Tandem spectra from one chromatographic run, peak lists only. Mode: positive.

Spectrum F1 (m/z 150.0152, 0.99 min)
STRONG, above 25% of base peak: 84.960, 150.013 | WEAK, below 25%: 89.937, 92.901, 102.970, 115.949, 124.090, 131.001, 132.005, 146.989

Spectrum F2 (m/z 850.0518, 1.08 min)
STRONG, above 25% of base peak: 808.002, 850.040 | WEAK, below 25%: 153.985, 226.120, 241.944, 245.927, 357.960, 370.974, 411.821, 438.855, 463.815, 529.808, 543.984, 563.966, 573.880, 603.822, 655.973, 667.315, 676.000, 695.012, 705.251, 708.432, 733.024, 759.360, 772.406, 809.004, 809.029, 823.454

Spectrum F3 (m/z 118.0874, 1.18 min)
STRONG, above 25% of base peak: 118.087 | WEAK, below 25%: 74.952, 88.074

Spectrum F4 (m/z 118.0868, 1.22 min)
STRONG, above 25% of base peak: 118.086 | WEAK, below 25%: 100.117, 115.506

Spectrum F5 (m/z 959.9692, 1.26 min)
STRONG, above 25% of base peak: 922.010, 959.967 | WEAK, below 25%: 175.994, 250.907, 261.801, 300.980, 449.524, 498.496, 533.798, 546.601, 570.719, 578.878, 590.695, 595.323, 641.722, 642.501, 656.537, 672.351, 677.992, 717.989, 720.297, 760.685, 774.283, 806.178, 834.859, 844.786, 850.791, 958.003

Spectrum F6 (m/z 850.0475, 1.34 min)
STRONG, above 25% of base peak: 807.997, 808.996, 850.054 | WEAK, below 25%: 139.025, 219.957, 233.902, 245.934, 246.917, 320.916, 326.000, 343.197, 361.088, 378.938, 410.978, 449.952, 488.292, 510.290, 543.976, 548.961, 564.001, 578.713, 625.874, 655.979, 675.979, 723.030, 767.763, 807.870, 809.994

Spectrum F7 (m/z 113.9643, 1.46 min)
STRONG, above 25% of base peak: 90.948, 113.964 | WEAK, below 25%: 92.082, 100.941

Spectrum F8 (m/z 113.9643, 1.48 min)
STRONG, above 25% of base peak: 113.964 | WEAK, below 25%: 90.948, 92.953, 100.941, 108.928, 110.986

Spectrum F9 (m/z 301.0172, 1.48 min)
STRONG, above 25% of base peak: 185.080, 186.088, 221.060, 301.016 | WEAK, below 25%: 86.099, 115.089, 143.117, 157.104, 170.073, 186.997, 187.091, 204.035, 205.033, 206.026, 219.015, 219.045, 220.053, 222.017, 222.061, 223.055, 237.127, 238.080, 243.001, 255.140, 258.083, 259.010, 272.163, 279.016

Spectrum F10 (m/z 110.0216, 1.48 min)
STRONG, above 25% of base peak: 87.006, 96.010, 99.015 | WEAK, below 25%: 78.001, 88.007, 88.957, 91.948, 98.010, 106.017, 107.022, 110.022

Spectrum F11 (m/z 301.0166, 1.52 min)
STRONG, above 25% of base peak: 186.092, 221.063, 223.057 | WEAK, below 25%: 86.099, 148.001, 149.009, 155.030, 185.031, 185.086, 187.103, 204.033, 205.097, 221.025, 222.059, 223.016, 242.045, 247.208, 272.171, 276.114, 277.885, 279.068, 281.120, 284.926, 287.944, 291.105, 292.989, 296.995, 299.107

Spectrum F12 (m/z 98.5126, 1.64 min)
STRONG, above 25% of base peak: 87.006, 96.010 | WEAK, below 25%: 88.958, 95.012

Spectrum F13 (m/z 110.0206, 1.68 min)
STRONG, above 25% of base peak: 87.005, 96.011, 99.012 | WEAK, below 25%: 77.999, 86.006, 105.014, 110.020

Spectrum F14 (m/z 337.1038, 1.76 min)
STRONG, above 25% of base peak: 337.104 | WEAK, below 25%: 116.064, 118.059, 120.082, 126.983, 178.077, 188.971, 189.082, 206.097, 212.212, 216.944, 217.993, 230.965, 238.057, 239.867, 243.891, 244.862, 244.992, 258.051, 281.055, 295.000, 297.150, 313.207, 317.771, 319.278, 329.061, 335.146, 335.170

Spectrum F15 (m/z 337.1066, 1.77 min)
STRONG, above 25% of base peak: 337.105 | WEAK, below 25%: 130.041, 131.997, 141.159, 151.104, 156.087, 162.021, 164.887, 177.044, 187.988, 193.116, 194.988, 207.048, 244.854, 245.975, 255.114, 261.029, 266.995, 279.069, 290.077, 294.937, 300.925, 310.906, 311.966, 314.039, 314.751, 319.279

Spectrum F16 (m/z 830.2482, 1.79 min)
STRONG, above 25% of base peak: 790.261, 790.767 | WEAK, below 25%: 136.079, 159.077, 203.067, 266.301, 324.086, 401.168, 418.144, 427.198, 458.655, 491.708, 509.144, 579.773, 590.140, 611.784, 665.159, 667.212, 695.567, 697.228, 702.981, 718.324, 745.743, 781.214, 781.255, 791.276, 791.759, 793.287

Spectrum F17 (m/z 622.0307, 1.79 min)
STRONG, above 25% of base peak: 622.030 | WEAK, below 25%: 127.133, 225.932, 232.919, 245.938, 247.932, 250.942, 292.895, 321.942, 331.952, 334.000, 349.976, 391.981, 393.972, 413.985, 415.844, 426.866, 431.468, 444.402, 475.448, 512.455, 535.180, 539.999, 558.014, 567.455, 576.427, 607.425, 616.945

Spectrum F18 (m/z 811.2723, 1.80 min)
STRONG, above 25% of base peak: 205.083, 718.326, 719.329, 771.300, 771.800, 772.299 | WEAK, below 25%: 136.075, 141.067, 167.206, 187.071, 245.075, 279.099, 296.123, 302.100, 314.137, 316.150, 346.089, 417.126, 514.284, 535.179, 552.190, 580.180, 629.293, 695.211, 727.273, 762.292, 762.785, 773.308

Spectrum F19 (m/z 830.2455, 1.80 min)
STRONG, above 25% of base peak: 790.264, 790.772, 791.264, 793.276 | WEAK, below 25%: 173.130, 185.043, 187.075, 199.111, 302.116, 318.170, 339.097, 443.673, 499.153, 647.392, 653.232, 674.190, 723.728, 738.256, 745.768, 782.290, 782.773, 783.249, 790.194, 791.781, 792.270, 793.750, 823.243, 830.253

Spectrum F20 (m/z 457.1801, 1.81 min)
STRONG, above 25% of base peak: 457.183 | WEAK, below 25%: 121.042, 160.039, 178.975, 184.996, 190.954, 203.091, 219.160, 219.989, 234.144, 280.155, 284.024, 288.997, 290.975, 323.091, 357.083, 361.866, 372.888, 378.229, 391.453, 399.974, 400.883, 408.974, 423.977, 428.950, 432.983, 449.195, 454.313

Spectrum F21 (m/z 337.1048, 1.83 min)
STRONG, above 25% of base peak: 337.106 | WEAK, below 25%: 118.059, 120.108, 178.980, 187.920, 195.122, 199.977, 203.080, 218.087, 234.992, 239.147, 285.104, 289.081, 294.891, 308.993, 313.018, 317.066, 335.051

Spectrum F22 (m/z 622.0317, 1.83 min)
STRONG, above 25% of base peak: 622.032 | WEAK, below 25%: 84.043, 171.059, 311.140, 387.880, 401.188, 414.966, 427.845, 428.958, 431.905, 440.875, 449.136, 475.976, 498.815, 508.202, 511.911, 518.929, 540.008, 560.240, 560.900, 568.917, 574.216, 575.120, 578.528, 582.533, 589.805, 591.203, 600.492

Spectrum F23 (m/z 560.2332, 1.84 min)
STRONG, above 25% of base peak: 560.234 | WEAK, below 25%: 84.046, 129.102, 145.096, 153.065, 171.078, 189.091, 199.073, 217.085, 222.034, 243.031, 323.111, 350.147, 389.156, 397.151, 450.191, 450.984, 466.992, 470.184, 478.197, 487.726, 495.207, 501.257, 509.723, 513.164, 545.536, 554.229, 555.906

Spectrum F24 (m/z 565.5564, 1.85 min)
STRONG, above 25% of base peak: 565.553 | WEAK, below 25%: 86.094, 111.065, 129.066, 129.104, 171.073, 211.031, 256.081, 329.147, 372.099, 373.437, 382.098, 391.121, 418.027, 422.134, 423.083, 432.147, 436.092, 463.668, 465.989, 473.762, 544.205, 545.870, 547.719, 549.568, 555.566, 555.904, 556.238

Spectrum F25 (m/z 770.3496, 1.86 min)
STRONG, above 25% of base peak: 770.347 | WEAK, below 25%: 118.086, 120.080, 129.106, 152.145, 175.109, 189.084, 244.149, 266.066, 328.116, 346.109, 355.160, 418.142, 421.173, 435.316, 461.154, 464.406, 496.216, 505.230, 529.502, 539.255, 559.442, 618.316, 623.041, 641.486, 733.615, 750.416, 751.502

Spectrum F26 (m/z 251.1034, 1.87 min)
STRONG, above 25% of base peak: 120.044, 146.061, 158.045, 174.056, 192.065, 233.091, 251.106 | WEAK, below 25%: 88.040, 94.065, 95.070, 99.008, 128.050, 130.050, 136.076, 145.956, 158.015, 159.038, 164.072, 173.941, 186.017, 193.036, 207.023, 207.136, 209.091, 214.919, 215.094, 221.981, 234.089

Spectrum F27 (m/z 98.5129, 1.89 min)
STRONG, above 25% of base peak: 96.011 | WEAK, below 25%: 87.004

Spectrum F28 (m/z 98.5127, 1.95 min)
STRONG, above 25% of base peak: 87.004, 96.013, 96.067

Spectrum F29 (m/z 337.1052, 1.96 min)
STRONG, above 25% of base peak: 337.105 | WEAK, below 25%: 130.063, 137.057, 143.117, 163.988, 190.954, 194.941, 198.925, 201.997, 205.011, 207.052, 218.870, 224.943, 232.049, 250.004, 264.046, 265.070, 277.022, 291.173, 299.072, 312.003, 313.035, 317.110, 318.753, 319.151, 334.822, 335.187, 335.215

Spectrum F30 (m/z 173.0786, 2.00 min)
STRONG, above 25% of base peak: 76.042, 150.015, 173.080 | WEAK, below 25%: 92.887, 100.990, 118.070, 125.965, 125.985, 127.076, 131.002, 131.070, 131.933, 131.979, 132.004, 133.012, 144.980, 146.010, 148.973, 149.945, 150.924, 166.989

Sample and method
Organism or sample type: Mus musculus
Instrument: Bruker impact HD (Q-TOF)
Time: embryonic day 17.5
Material: serum
Study: Maternal and fetal metabolites during MIA (mouse) Streptomycin/control E17.5
